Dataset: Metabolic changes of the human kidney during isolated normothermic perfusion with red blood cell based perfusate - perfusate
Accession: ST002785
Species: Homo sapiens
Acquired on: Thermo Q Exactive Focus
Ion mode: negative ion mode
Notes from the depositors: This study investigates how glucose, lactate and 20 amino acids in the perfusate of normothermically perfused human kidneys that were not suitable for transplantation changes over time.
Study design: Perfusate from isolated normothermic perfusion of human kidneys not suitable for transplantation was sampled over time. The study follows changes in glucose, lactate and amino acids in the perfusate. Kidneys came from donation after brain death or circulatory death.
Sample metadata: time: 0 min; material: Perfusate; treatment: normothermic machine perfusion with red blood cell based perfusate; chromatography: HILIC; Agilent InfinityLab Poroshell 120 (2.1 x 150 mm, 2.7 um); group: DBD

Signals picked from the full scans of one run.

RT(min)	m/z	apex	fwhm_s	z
9.33	140.986	9.0e4	7	-
9.33	141.067	6.6e4	15	-
9.34	287.081	8.4e4	21	-
9.35	209.041	6.0e4	37	-
9.36	119.070	4.0e4	11	-
9.37	270.034	7.3e4	14	-
9.37	254.961	2.8e4	76	-
9.38	214.022	5.0e4	49	-
9.38	332.084	2.1e5	93	-
9.38	140.986	8.9e4	3	-
9.39	292.115	1.6e5	31	1
9.40	218.103	3.2e4	32	-
9.47	96.986	5.1e4	15	-
9.48	119.000	4.1e4	2	-
9.50	180.066	1.6e5	17	-
9.50	140.986	9.1e4	6	-
9.51	116.072	2.5e5	20	1
9.53	153.992	4.4e4	278	-
9.54	119.069	4.6e4	10	-
9.55	119.001	4.2e4	4	-
9.56	119.070	3.8e4	5	-
9.57	130.957	2.9e4	80	-
9.59	283.078	3.2e4	53	-
9.59	288.986	3.1e4	72	-
9.61	140.986	9.9e4	7	-
9.62	187.097	2.6e5	12	1
9.63	91.003	5.0e4	48	-
9.63	141.062	2.9e4	7	-
9.66	119.000	4.4e4	8	-
9.70	96.986	5.3e4	14	-
9.71	114.056	9.7e4	15	-
9.71	129.019	6.3e4	18	-
9.76	346.993	2.1e5	16	-
9.77	129.019	7.2e4	3	-
9.77	171.077	3.4e4	12	-
9.78	119.069	4.4e4	15	-
9.78	157.976	4.3e4	84	-
9.81	362.016	3.3e4	9	-
9.82	158.989	3.2e4	64	-
9.82	143.991	4.3e4	48	-
